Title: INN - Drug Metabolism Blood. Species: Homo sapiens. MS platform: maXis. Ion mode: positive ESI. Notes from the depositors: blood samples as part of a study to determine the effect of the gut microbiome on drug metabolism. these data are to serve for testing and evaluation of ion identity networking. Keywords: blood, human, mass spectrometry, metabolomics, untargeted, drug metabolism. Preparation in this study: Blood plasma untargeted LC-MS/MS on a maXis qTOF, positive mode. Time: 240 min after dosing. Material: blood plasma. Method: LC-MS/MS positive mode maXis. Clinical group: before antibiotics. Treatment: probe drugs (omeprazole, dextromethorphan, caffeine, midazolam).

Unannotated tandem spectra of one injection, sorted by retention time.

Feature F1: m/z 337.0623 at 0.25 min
132.002 (19), 175.044 (17), 178.009 (22), 182.043 (16), 203.077 (44), 204.024 (109), 217.056 (16), 233.049 (30), 279.057 (88), 337.062 (999)

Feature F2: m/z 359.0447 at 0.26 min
132.000 (25), 199.990 (35), 204.027 (41), 255.034 (26), 257.049 (81), 269.049 (310), 287.061 (38), 301.036 (73), 315.051 (57), 359.045 (999)

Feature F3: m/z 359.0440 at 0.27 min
134.019 (21), 199.989 (30), 204.024 (71), 255.034 (23), 256.035 (21), 269.050 (154), 270.059 (25), 287.060 (43), 301.036 (45), 359.045 (999)

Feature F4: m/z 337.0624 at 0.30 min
132.001 (37), 146.019 (21), 178.008 (18), 203.078 (62), 204.026 (104), 205.024 (16), 217.055 (24), 233.051 (29), 279.057 (123), 337.062 (999)

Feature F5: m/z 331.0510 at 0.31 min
207.044 (111), 217.081 (50), 225.056 (180), 243.067 (75), 244.073 (52), 245.046 (64), 269.037 (59), 287.057 (160), 305.068 (200), 331.053 (999)

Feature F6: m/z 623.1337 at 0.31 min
243.067 (45), 287.055 (181), 331.047 (999), 332.052 (193), 333.054 (53), 337.055 (84), 349.056 (187), 477.990 (90), 540.003 (164), 623.134 (462)

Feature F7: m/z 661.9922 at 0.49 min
169.025 (84), 315.088 (188), 345.980 (72), 368.999 (152), 375.016 (91), 622.027 (999), 627.604 (72), 630.338 (89), 659.926 (75), 659.986 (294)

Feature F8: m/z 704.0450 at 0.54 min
315.081 (87), 353.021 (62), 408.869 (64), 535.837 (81), 554.922 (68), 570.993 (62), 619.220 (66), 644.010 (999), 645.025 (234), 646.016 (66)

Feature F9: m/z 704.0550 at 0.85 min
132.984 (55), 362.870 (92), 607.853 (77), 622.933 (69), 643.937 (114), 644.013 (999), 644.170 (61), 645.016 (171), 646.053 (71), 682.713 (57)

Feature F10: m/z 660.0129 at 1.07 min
80.947 (460), 83.022 (999), 297.072 (339), 380.912 (295), 494.928 (347), 497.922 (426), 520.750 (295), 531.915 (347), 579.510 (321), 606.039 (313)

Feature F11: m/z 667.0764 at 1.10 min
234.924 (104), 323.830 (94), 488.119 (74), 496.716 (97), 527.766 (74), 558.827 (99), 622.026 (999), 622.953 (79), 623.026 (150), 640.930 (92)

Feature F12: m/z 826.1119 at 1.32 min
188.070 (437), 203.055 (81), 205.098 (511), 206.112 (90), 351.973 (81), 601.053 (85), 621.825 (71), 622.029 (999), 623.032 (117), 798.959 (71)

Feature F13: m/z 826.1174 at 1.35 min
146.057 (148), 188.070 (130), 205.100 (236), 309.949 (111), 582.857 (178), 621.878 (117), 622.029 (999), 622.974 (111), 623.025 (146), 644.010 (143)

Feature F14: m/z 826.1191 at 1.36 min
188.073 (101), 205.099 (330), 337.899 (57), 530.955 (51), 560.951 (82), 593.927 (66), 621.975 (76), 622.025 (999), 623.032 (138), 672.200 (53)

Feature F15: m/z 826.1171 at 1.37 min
167.113 (82), 205.099 (310), 249.062 (132), 262.924 (78), 371.966 (61), 489.142 (61), 621.963 (78), 622.028 (999), 623.040 (196), 763.062 (78)

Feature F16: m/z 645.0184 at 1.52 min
258.903 (236), 304.915 (176), 392.883 (154), 463.924 (143), 472.952 (209), 545.081 (137), 584.130 (137), 605.055 (110), 624.724 (170), 645.017 (999)

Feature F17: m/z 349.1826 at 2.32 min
163.003 (63), 218.905 (92), 248.916 (65), 251.124 (71), 257.077 (71), 270.862 (58), 321.026 (65), 349.180 (999)

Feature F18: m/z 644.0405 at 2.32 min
341.385 (699), 413.932 (799), 450.777 (824), 462.852 (699), 480.856 (674), 511.015 (774), 541.451 (749), 584.891 (674), 604.904 (824), 622.774 (999)

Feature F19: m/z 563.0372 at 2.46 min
90.975 (102), 258.995 (82), 293.015 (999), 295.009 (68), 311.019 (112), 364.069 (91), 457.004 (77), 474.509 (65), 492.879 (82), 559.767 (63)

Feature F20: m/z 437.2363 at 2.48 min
232.988 (85), 260.961 (77), 301.065 (64), 328.931 (85), 364.961 (62), 382.858 (64), 395.698 (106), 430.148 (90), 433.511 (62), 437.236 (999)

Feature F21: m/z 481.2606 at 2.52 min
271.089 (95), 274.914 (77), 310.898 (61), 326.114 (59), 338.099 (74), 366.850 (82), 402.935 (82), 420.881 (69), 438.969 (85), 481.263 (999)

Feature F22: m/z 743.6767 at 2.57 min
240.130 (342), 500.291 (411), 504.757 (321), 644.009 (698), 652.839 (315), 680.343 (417), 736.809 (321), 737.663 (335), 738.004 (376), 743.681 (999)

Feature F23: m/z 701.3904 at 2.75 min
83.020 (73), 250.145 (88), 399.046 (100), 584.022 (57), 587.806 (94), 596.645 (80), 644.016 (999), 645.013 (173), 646.008 (59), 701.392 (536)

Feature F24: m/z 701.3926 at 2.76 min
132.992 (50), 468.790 (86), 480.116 (62), 487.978 (64), 532.942 (117), 643.949 (119), 644.007 (999), 645.003 (107), 649.015 (62), 663.789 (50)

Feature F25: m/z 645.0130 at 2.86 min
136.049 (166), 222.876 (178), 319.040 (233), 426.791 (189), 462.766 (339), 534.789 (289), 569.212 (183), 602.020 (294), 640.057 (228), 645.011 (999)

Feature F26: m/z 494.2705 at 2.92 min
89.060 (134), 177.111 (184), 218.098 (141), 272.156 (134), 276.154 (141), 313.054 (124), 439.479 (151), 459.236 (117), 491.254 (241), 494.270 (999)

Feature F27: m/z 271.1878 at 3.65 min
109.101 (31), 139.073 (24), 183.015 (33), 195.138 (66), 201.056 (34), 237.012 (50), 255.158 (32), 271.189 (999)

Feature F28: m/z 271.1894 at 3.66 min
152.051 (60), 156.011 (55), 196.140 (45), 230.251 (35), 240.249 (50), 248.970 (32), 264.870 (60), 271.190 (999)

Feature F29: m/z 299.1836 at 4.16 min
214.925 (44), 233.962 (55), 251.929 (83), 271.152 (92), 299.183 (999)

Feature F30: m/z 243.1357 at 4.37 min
90.972 (67), 134.122 (32), 177.167 (49), 192.876 (79), 219.103 (67), 220.997 (57), 221.974 (77), 243.137 (999)
